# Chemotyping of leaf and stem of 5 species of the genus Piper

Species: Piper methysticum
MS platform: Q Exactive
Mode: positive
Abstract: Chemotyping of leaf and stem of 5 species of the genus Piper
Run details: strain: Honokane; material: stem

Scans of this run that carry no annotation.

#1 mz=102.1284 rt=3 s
102.1283/1.000
97.0291/0.020
88.0238/0.358
85.0290/0.043
79.0186/0.784
74.0972/0.109
70.0133/0.190
61.0405/0.017
58.0660/0.033
56.9656/0.820

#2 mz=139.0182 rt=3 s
131.9746/0.040
121.0401/0.071
116.0022/0.054
115.9705/0.542
114.9716/0.023
113.9641/0.109
97.9919/0.125
97.9601/0.033
84.9603/0.028
79.9495/0.074
72.9379/0.029
56.9656/1.000

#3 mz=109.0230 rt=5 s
98.0078/0.025
97.0101/0.039
95.0124/0.073
89.0026/0.044
88.0238/0.036
88.0049/0.063
86.0071/1.000
79.0186/0.076
77.0018/0.116
74.9983/0.041
70.9426/0.021
70.0133/0.022
56.9656/0.027

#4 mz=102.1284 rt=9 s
102.1282/1.000
97.0291/0.017
88.0238/0.329
85.0291/0.037
79.0185/0.718
74.0972/0.113
70.0133/0.160
58.0659/0.032
56.9656/0.752

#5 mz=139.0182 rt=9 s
131.9743/0.033
121.0398/0.079
116.9726/0.024
116.0024/0.042
115.9704/0.565
113.9643/0.102
97.9918/0.126
97.9599/0.039
93.0704/0.021
84.9602/0.041
79.9495/0.083
72.9379/0.030
56.9656/1.000
56.9430/0.022

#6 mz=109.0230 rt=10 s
97.0101/0.023
95.0124/0.084
89.0026/0.037
88.0239/0.030
88.0048/0.069
86.0071/1.000
79.0185/0.074
77.0018/0.142
74.9984/0.051
70.9424/0.021
56.9656/0.027

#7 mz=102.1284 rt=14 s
102.1283/1.000
88.0238/0.321
85.0290/0.032
79.0186/0.676
74.0972/0.117
72.0816/0.014
70.0133/0.144
61.0405/0.026
61.0080/0.017
58.0660/0.030
56.9656/0.705

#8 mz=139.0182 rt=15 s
131.9748/0.040
121.0402/0.078
116.9725/0.024
116.0023/0.070
115.9705/0.577
114.9713/0.030
113.9643/0.114
97.9919/0.133
97.9600/0.030
95.0498/0.025
84.9604/0.065
79.9495/0.094
72.9380/0.049
56.9656/1.000

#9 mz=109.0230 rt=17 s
97.0102/0.029
95.0122/0.088
89.0026/0.038
88.0238/0.036
88.0049/0.073
86.0071/1.000
79.0185/0.062
77.0018/0.135
74.9983/0.041
56.9657/0.029

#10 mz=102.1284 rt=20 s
102.1283/1.000
88.0238/0.344
85.0289/0.030
79.0186/0.774
74.0972/0.116
72.0815/0.018
70.0133/0.199
61.0405/0.020
58.0659/0.028
56.9656/0.804

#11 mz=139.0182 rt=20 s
131.9745/0.031
121.0403/0.071
116.9724/0.027
116.0021/0.043
115.9705/0.577
114.9713/0.021
113.9642/0.099
111.0924/0.024
97.9919/0.113
97.9598/0.027
84.9606/0.051
79.9495/0.095
72.9378/0.027
56.9657/1.000

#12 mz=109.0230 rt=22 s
98.0143/0.024
98.0078/0.026
97.0103/0.033
95.0123/0.095
89.0025/0.043
88.0238/0.038
88.0049/0.061
86.0071/1.000
79.0186/0.072
77.0018/0.098
74.9983/0.037
70.9424/0.021
56.9657/0.034

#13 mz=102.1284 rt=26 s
102.1283/1.000
88.0238/0.337
85.0290/0.035
79.0186/0.698
74.0972/0.109
70.0133/0.169
61.0405/0.023
58.0660/0.031
56.9656/0.733

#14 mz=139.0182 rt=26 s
131.9746/0.036
121.0402/0.082
116.9726/0.027
116.0023/0.048
115.9705/0.562
114.9711/0.032
113.9641/0.104
111.0444/0.024
97.9919/0.140
97.9601/0.030
84.9604/0.048
79.9496/0.077
72.9380/0.027
56.9656/1.000

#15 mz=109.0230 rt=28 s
98.0143/0.029
98.0079/0.027
97.0100/0.028
95.0124/0.078
89.0027/0.045
88.0238/0.031
88.0048/0.059
86.0071/1.000
79.0186/0.087
77.0018/0.125
74.9983/0.045
56.9656/0.025

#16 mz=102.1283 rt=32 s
102.1283/1.000
88.0238/0.346
85.0290/0.042
79.0186/0.745
74.0972/0.113
70.0133/0.150
58.0660/0.032
56.9656/0.792

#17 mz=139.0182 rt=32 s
131.9744/0.032
121.0400/0.073
116.9724/0.028
116.0023/0.048
115.9705/0.515
113.9641/0.093
111.0923/0.026
97.9919/0.141
97.9601/0.026
95.0497/0.024
84.9604/0.045
79.9496/0.062
72.9379/0.035
56.9656/1.000

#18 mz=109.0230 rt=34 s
98.0146/0.022
98.0078/0.024
97.0100/0.037
95.0124/0.107
89.0027/0.035
88.0238/0.040
88.0048/0.056
86.0071/1.000
79.0186/0.053
77.0018/0.094
74.9984/0.048
56.9656/0.024

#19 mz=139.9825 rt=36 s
139.9824/0.771
116.9666/1.000
98.9561/0.073
80.9457/0.164

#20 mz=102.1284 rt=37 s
102.1283/1.000
97.0290/0.015
88.0238/0.314
85.0290/0.032
79.0186/0.651
74.0972/0.106
72.0816/0.015
70.0133/0.167
61.0405/0.021
58.0659/0.031
56.9656/0.703

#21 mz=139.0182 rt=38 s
131.9749/0.037
121.0399/0.073
116.9721/0.025
116.0023/0.054
115.9705/0.517
113.9640/0.112
97.9919/0.106
97.9600/0.035
84.9603/0.044
79.9496/0.072
72.9378/0.035
56.9656/1.000

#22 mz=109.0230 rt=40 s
98.0145/0.025
98.0077/0.028
97.0100/0.036
95.0122/0.095
89.0026/0.037
88.0239/0.035
88.0049/0.054
86.0071/1.000
79.0186/0.069
77.0018/0.089
74.9984/0.043
65.9932/0.021
56.9656/0.027

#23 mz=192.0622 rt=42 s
151.0354/0.046
146.0301/0.111
128.0196/1.000
110.0092/0.330
100.0249/0.052
86.9932/0.024
82.0145/0.048
68.9829/0.025

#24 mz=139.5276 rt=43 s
129.0207/0.111
128.0197/1.000
118.0354/0.054
116.9666/0.082
111.0098/0.035
110.0092/0.314
105.0038/0.079
101.0258/0.024
100.0250/0.245
86.9934/0.107
82.0145/0.135
80.9458/0.024
68.9829/0.085
56.9656/0.033

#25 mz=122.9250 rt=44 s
122.9249/0.367
118.0356/0.172
110.0353/0.022
108.9188/0.021
100.0250/0.818
94.9304/0.108
88.0238/0.549
82.0145/0.651
79.0186/1.000
70.0134/0.342
56.9656/0.208

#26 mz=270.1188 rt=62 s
246.9702/0.116
246.8803/0.061
228.9785/0.070
224.0356/0.057
205.9593/0.364
184.9689/0.126
179.9903/0.118
156.9905/0.232
156.9660/0.271
154.9415/0.079
136.9310/0.078
133.9746/0.123
115.9645/1.000
105.9351/0.063

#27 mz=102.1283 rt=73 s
102.1283/1.000
88.0238/0.169
85.0291/0.222
84.0452/0.019
79.0186/0.479
74.0972/0.107
72.0815/0.016
70.0133/0.118
58.0660/0.030
57.0343/0.021
56.9656/0.484
56.0503/0.013

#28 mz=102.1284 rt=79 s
102.1283/1.000
97.0291/0.011
88.0238/0.227
85.0291/0.191
84.0450/0.013
79.0186/0.539
74.0972/0.101
72.0815/0.016
70.0133/0.122
61.0405/0.012
58.0659/0.035
57.0343/0.020
56.9656/0.538

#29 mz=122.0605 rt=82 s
122.0605/0.030
88.0238/0.334
79.0186/1.000
70.0133/0.292
61.0081/0.024
56.9656/0.136

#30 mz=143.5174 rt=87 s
141.0147/0.068
132.0096/0.318
123.0042/0.027
120.9813/0.048
120.0240/0.035
113.9642/0.036
102.9708/0.161
98.0607/0.100
88.0238/0.078
84.9604/1.000
79.0186/0.208
72.0816/0.033
70.0133/0.049
56.9656/0.026

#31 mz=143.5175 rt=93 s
141.0148/0.119
132.0096/0.488
123.0042/0.036
122.0606/0.039
120.9811/0.039
118.0122/0.039
113.9641/0.070
102.9708/0.157
98.0606/0.115
88.0237/0.072
84.9603/1.000
79.0186/0.163
72.0815/0.038
70.0133/0.044

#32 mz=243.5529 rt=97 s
224.0234/0.175
220.9999/0.047
206.0131/0.094
202.9522/0.049
178.0340/0.197
169.0283/0.060
150.0553/1.000
148.9773/0.500
146.9616/0.207
130.9668/0.223
128.9511/0.401
122.0604/0.064
114.9719/0.098
88.9691/0.045

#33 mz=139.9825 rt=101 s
139.9824/0.768
116.9665/1.000
99.0639/0.023
98.9848/0.238
98.9562/0.064
98.0606/0.022
80.9457/0.141
56.9656/0.022

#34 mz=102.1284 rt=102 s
102.1283/1.000
88.0238/0.273
85.0291/0.138
84.0449/0.017
79.0186/0.637
74.0972/0.122
72.0815/0.016
70.0133/0.149
61.0404/0.015
58.0660/0.031
56.9656/0.652

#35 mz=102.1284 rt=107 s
102.1283/1.000
88.0238/0.278
85.0291/0.135
79.0186/0.598
74.0972/0.114
72.0816/0.015
70.0133/0.119
61.0405/0.018
58.0659/0.025
56.9656/0.601

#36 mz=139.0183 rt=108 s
131.9743/0.028
122.0686/0.177
121.0400/0.088
116.9725/0.026
116.0024/0.044
115.9704/0.276
113.9641/0.085
111.0920/0.024
98.0970/0.024
98.0606/0.158
97.9920/0.140
84.9604/0.044
79.9496/0.050
56.9656/1.000

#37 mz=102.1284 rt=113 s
102.1283/1.000
97.0290/0.013
88.0238/0.287
85.0291/0.120
84.0450/0.012
79.0186/0.572
74.0972/0.118
72.0815/0.017
70.0133/0.126
61.0405/0.019
61.0082/0.012
58.0660/0.031
56.9656/0.606

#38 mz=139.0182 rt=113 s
131.9745/0.030
122.0686/0.124
121.0400/0.076
116.9724/0.031
116.0016/0.042
115.9704/0.283
113.9641/0.074
111.0921/0.029
98.0605/0.062
97.9920/0.131
95.0497/0.025
84.9603/0.027
79.9496/0.048
56.9656/1.000

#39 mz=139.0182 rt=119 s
131.9743/0.024
122.0686/0.137
121.0401/0.070
116.0024/0.059
115.9705/0.302
113.9641/0.068
112.0761/0.049
107.0315/0.027
98.0606/0.048
97.9920/0.142
84.9603/0.024
79.9496/0.039
72.9378/0.023
56.9656/1.000

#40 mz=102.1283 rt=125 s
102.1283/1.000
88.0238/0.297
85.0291/0.131
79.0186/0.639
74.0972/0.110
70.0133/0.155
61.0404/0.020
58.0659/0.035
56.9656/0.701

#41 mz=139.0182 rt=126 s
131.9745/0.030
122.0685/0.098
121.0398/0.067
116.0369/0.043
116.0023/0.049
115.9705/0.295
113.9642/0.079
112.0762/0.077
98.0605/0.028
97.9920/0.132
97.9599/0.025
79.9496/0.029
70.0658/0.058
56.9656/1.000

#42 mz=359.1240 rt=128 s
202.0477/0.203
180.0658/1.000
152.0708/0.020
150.0552/0.131

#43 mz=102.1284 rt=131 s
102.1283/1.000
97.0292/0.015
88.0238/0.343
85.0291/0.124
79.0186/0.672
74.0972/0.120
70.0133/0.182
61.0405/0.024
58.0659/0.038
56.9656/0.735

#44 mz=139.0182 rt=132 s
131.9745/0.034
122.0685/0.072
121.0400/0.069
116.0365/0.063
116.0028/0.051
115.9705/0.302
113.9641/0.058
112.0761/0.092
107.0313/0.032
97.9920/0.136
84.9603/0.032
79.9496/0.045
70.0660/0.058
56.9656/1.000

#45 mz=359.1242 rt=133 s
202.0476/0.498
180.0657/1.000
150.0552/0.135

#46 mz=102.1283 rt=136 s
102.1283/1.000
88.0238/0.334
85.0291/0.128
79.0186/0.702
74.0972/0.103
72.0816/0.018
70.0133/0.171
61.0405/0.018
58.0660/0.034
56.9656/0.720

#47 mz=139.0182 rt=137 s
131.9746/0.030
122.0687/0.086
121.0401/0.080
116.0368/0.061
116.0024/0.053
115.9705/0.308
113.9642/0.070
112.0762/0.093
107.0316/0.041
97.9920/0.137
84.9604/0.027
79.9497/0.050
70.0659/0.067
56.9657/1.000

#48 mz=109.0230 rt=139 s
97.0101/0.044
95.0123/0.078
89.0027/0.056
88.0238/0.035
88.0049/0.067
86.0070/1.000
79.0186/0.086
77.0018/0.145
74.9983/0.055
56.9656/0.024

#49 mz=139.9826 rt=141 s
139.9823/0.765
116.9665/1.000
112.0761/0.222
108.0448/0.023
98.9847/0.107
98.9561/0.073
80.9457/0.144
70.0659/0.500
56.9656/0.040

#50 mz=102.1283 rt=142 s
102.1283/1.000
88.0238/0.323
85.0291/0.105
79.0186/0.675
74.0972/0.110
72.0816/0.016
70.0133/0.138
61.0405/0.025
58.0660/0.029
56.9656/0.698

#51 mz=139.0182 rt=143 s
131.9749/0.025
122.0685/0.075
121.0400/0.073
116.0367/0.049
116.0023/0.060
115.9705/0.304
113.9639/0.077
112.0762/0.086
111.0446/0.024
97.9919/0.116
84.9603/0.037
79.9495/0.037
70.0658/0.046
56.9656/1.000

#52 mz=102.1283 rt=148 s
102.1283/1.000
97.0291/0.017
88.0238/0.326
85.0291/0.112
79.0186/0.702
74.0972/0.101
72.0817/0.017
70.0133/0.164
61.0404/0.023
58.0659/0.027
56.9656/0.775

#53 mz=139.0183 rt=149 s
131.9745/0.026
122.0686/0.087
121.0400/0.081
116.0023/0.046
115.9705/0.323
113.9641/0.069
111.0919/0.024
98.0605/0.026
97.9920/0.136
97.9599/0.025
96.0814/0.025
84.9603/0.029
79.9496/0.050
56.9656/1.000

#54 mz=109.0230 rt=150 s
98.0142/0.022
98.0077/0.024
97.0101/0.030
95.0123/0.092
89.0026/0.050
88.0237/0.036
88.0049/0.073
86.0070/1.000
79.0185/0.069
77.0018/0.152
74.9983/0.064
71.9410/0.020
56.9657/0.033

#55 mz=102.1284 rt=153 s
102.1283/1.000
88.0238/0.367
85.0291/0.113
79.0186/0.798
74.0972/0.115
72.0815/0.017
70.0133/0.174
61.0404/0.022
58.0660/0.033
56.9656/0.844

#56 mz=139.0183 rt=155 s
131.9744/0.035
122.0686/0.087
121.0400/0.086
116.0023/0.052
115.9704/0.356
113.9641/0.076
111.0445/0.028
98.0606/0.029
97.9920/0.138
97.9602/0.028
84.9603/0.031
79.9495/0.042
72.9379/0.030
56.9656/1.000

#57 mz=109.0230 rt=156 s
98.0144/0.031
98.0078/0.024
97.0101/0.031
95.0123/0.079
89.0026/0.042
88.0237/0.027
88.0049/0.064
86.0070/1.000
79.0186/0.077
77.0018/0.128
74.9984/0.045
56.9656/0.030

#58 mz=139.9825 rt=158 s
139.9824/0.791
116.9665/1.000
98.9847/0.081
98.9561/0.063
80.9457/0.151

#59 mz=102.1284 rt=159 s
102.1283/1.000
97.0293/0.018
88.0238/0.368
85.0291/0.104
79.0186/0.779
74.0972/0.107
70.0133/0.193
61.0404/0.022
58.0659/0.033
56.9656/0.812

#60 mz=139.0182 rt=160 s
131.9745/0.034
129.9527/0.024
122.0685/0.060
121.0399/0.093
116.9725/0.028
116.0023/0.047
115.9704/0.358
113.9640/0.085
111.0442/0.025
97.9919/0.127
84.9603/0.035
79.9496/0.053
72.9378/0.024
56.9656/1.000

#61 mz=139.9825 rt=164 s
139.9824/0.747
116.9665/1.000
98.9848/0.065
98.9561/0.058
80.9457/0.131

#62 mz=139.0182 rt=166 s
131.9747/0.028
122.0683/0.063
121.0402/0.082
116.9724/0.024
116.0021/0.048
115.9704/0.363
113.9640/0.069
97.9920/0.151
97.9600/0.026
93.0704/0.022
84.9603/0.033
79.9496/0.068
56.9656/1.000

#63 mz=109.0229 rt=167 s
98.0142/0.021
98.0078/0.030
97.0100/0.045
95.0124/0.083
89.0027/0.057
88.0237/0.035
88.0048/0.082
86.0070/1.000
79.0185/0.079
77.0018/0.137
74.9983/0.058
56.9657/0.030

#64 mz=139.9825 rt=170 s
139.9824/0.764
116.9666/1.000
98.9847/0.073
98.9561/0.068
80.9457/0.144

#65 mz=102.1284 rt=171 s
102.1283/1.000
88.0239/0.400
85.0291/0.112
79.0186/0.798
74.0972/0.107
72.0815/0.018
70.0133/0.154
61.0404/0.027
58.0660/0.027
56.9656/0.873

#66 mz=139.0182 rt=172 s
131.9744/0.028
122.0686/0.063
121.0400/0.084
116.9725/0.022
116.0026/0.040
115.9705/0.339
113.9642/0.083
97.9919/0.134
97.9601/0.030
93.0702/0.023
84.9602/0.033
79.9497/0.062
72.9380/0.028
56.9656/1.000

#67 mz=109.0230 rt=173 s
98.0143/0.025
98.0077/0.025
97.0100/0.040
95.0123/0.072
89.0027/0.048
88.0240/0.032
88.0049/0.081
86.0071/1.000
79.0185/0.062
77.0018/0.157
74.9984/0.058
56.9656/0.028

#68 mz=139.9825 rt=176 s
139.9824/0.750
116.9665/1.000
98.9848/0.070
98.9561/0.063
80.9457/0.140

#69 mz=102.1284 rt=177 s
102.1283/1.000
97.0288/0.018
88.0238/0.388
85.0291/0.103
79.0186/0.882
74.0972/0.100
70.0134/0.186
61.0406/0.024
58.0660/0.034
56.9656/0.902

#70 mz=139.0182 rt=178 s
131.9746/0.032
122.0685/0.065
121.0402/0.076
116.9723/0.022
116.0023/0.040
115.9705/0.391
113.9642/0.080
97.9920/0.114
84.9605/0.029
79.9494/0.048
72.9380/0.040
56.9656/1.000

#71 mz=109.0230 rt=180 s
98.0143/0.022
98.0079/0.028
97.0101/0.039
95.0123/0.069
89.0027/0.043
88.0237/0.035
88.0049/0.072
86.0071/1.000
79.0187/0.084
77.0018/0.162
74.9984/0.045
56.9656/0.033

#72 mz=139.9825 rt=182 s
139.9824/0.781
116.9666/1.000
98.9848/0.068
98.9561/0.062
80.9457/0.145

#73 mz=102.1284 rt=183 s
102.1283/1.000
88.0238/0.372
85.0291/0.112
79.0186/0.749
74.0972/0.108
70.0133/0.179
61.0405/0.031
58.0660/0.039
56.9656/0.814

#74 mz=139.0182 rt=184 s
131.9743/0.024
122.0685/0.062
121.0399/0.090
116.9724/0.021
116.0021/0.061
115.9704/0.393
113.9641/0.060
97.9920/0.107
97.9600/0.021
95.0499/0.020
84.9603/0.043
79.9495/0.059
56.9656/1.000

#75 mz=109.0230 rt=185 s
98.0143/0.021
98.0078/0.027
97.0101/0.030
95.0124/0.079
89.0026/0.072
88.0237/0.028
88.0049/0.077
86.0070/1.000
79.0185/0.073
77.0018/0.157
74.9983/0.049
56.9657/0.032

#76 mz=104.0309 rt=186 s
90.0203/0.162
87.0447/1.000
86.0607/0.272
84.9604/0.051
81.0150/0.272
79.0185/0.050
72.0096/0.041
69.0343/0.190
61.0405/0.061
60.9585/0.325
60.0816/0.164
58.0660/0.675
56.9656/0.059

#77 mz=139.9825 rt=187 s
139.9823/0.790
116.9665/1.000
98.9847/0.059
98.9561/0.065
80.9457/0.134

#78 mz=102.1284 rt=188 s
102.1283/1.000
97.0291/0.017
88.0238/0.349
85.0291/0.103
79.0186/0.695
74.0971/0.107
70.0133/0.175
61.0405/0.025
61.0081/0.015
58.0659/0.024
56.9656/0.752

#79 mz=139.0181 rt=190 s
131.9744/0.029
122.0685/0.055
121.0401/0.087
116.9721/0.035
116.0023/0.048
115.9704/0.410
114.9712/0.023
113.9641/0.089
97.9920/0.116
95.0498/0.025
84.9603/0.030
79.9496/0.056
72.9378/0.033
56.9656/1.000

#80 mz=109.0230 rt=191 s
98.0142/0.024
98.0077/0.028
97.0102/0.031
95.0123/0.073
89.0027/0.045
88.0237/0.031
88.0049/0.075
86.0070/1.000
79.0186/0.072
77.0018/0.125
74.9984/0.057
56.9656/0.031

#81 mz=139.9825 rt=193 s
139.9824/0.758
116.9665/1.000
98.9847/0.062
98.9561/0.061
80.9457/0.148

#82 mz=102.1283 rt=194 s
102.1283/1.000
88.0238/0.458
85.0291/0.105
79.0186/0.881
74.0972/0.110
70.0133/0.204
61.0404/0.031
58.0659/0.037
56.9656/0.955

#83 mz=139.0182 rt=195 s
131.9745/0.031
122.0686/0.057
121.0399/0.095
116.9722/0.027
116.0021/0.044
115.9705/0.409
113.9641/0.064
97.9920/0.117
97.9598/0.033
93.0705/0.023
84.9604/0.037
79.9497/0.041
72.9377/0.025
56.9656/1.000

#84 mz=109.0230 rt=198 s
98.0144/0.029
98.0078/0.031
97.0100/0.034
95.0122/0.087
89.0026/0.057
88.0238/0.039
88.0049/0.074
86.0070/1.000
79.0185/0.078
77.0018/0.149
74.9984/0.050
70.0134/0.022
56.9656/0.037

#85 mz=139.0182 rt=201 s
131.9743/0.035
122.0685/0.047
121.0399/0.072
116.9723/0.034
116.0021/0.056
115.9704/0.406
113.9642/0.083
97.9919/0.138
84.9603/0.034
79.9497/0.046
72.9378/0.024
56.9656/1.000

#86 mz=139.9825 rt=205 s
139.9823/0.763
116.9665/1.000
98.9847/0.048
98.9561/0.066
80.9457/0.147

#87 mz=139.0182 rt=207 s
131.9745/0.029
122.0688/0.046
121.0399/0.072
116.9724/0.023
116.0024/0.058
115.9704/0.380
113.9642/0.078
97.9919/0.129
84.9602/0.033
83.0499/0.021
79.9496/0.055
72.9379/0.030
56.9656/1.000

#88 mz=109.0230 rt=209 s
98.0079/0.021
97.0100/0.043
95.0123/0.071
89.0028/0.048
88.0238/0.040
88.0049/0.074
86.0070/1.000
79.0185/0.093
77.0018/0.128
74.9984/0.041
70.0133/0.023
56.9656/0.024

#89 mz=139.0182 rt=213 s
131.9745/0.030
122.0684/0.060
121.0401/0.081
116.9723/0.035
116.0023/0.050
115.9704/0.355
113.9642/0.083
111.0445/0.021
97.9920/0.136
97.9601/0.022
84.9605/0.029
83.0499/0.024
79.9495/0.052
56.9656/1.000

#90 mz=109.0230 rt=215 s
98.0143/0.023
97.0101/0.033
95.0123/0.092
89.0025/0.053
88.0237/0.033
88.0049/0.075
86.0070/1.000
79.0186/0.063
77.0017/0.155
74.9983/0.057
70.9424/0.023
56.9656/0.024

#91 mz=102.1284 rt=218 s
102.1283/1.000
88.0238/0.354
85.0291/0.080
79.0186/0.794
74.0972/0.104
70.0133/0.176
61.0405/0.032
58.0659/0.036
56.9656/0.825
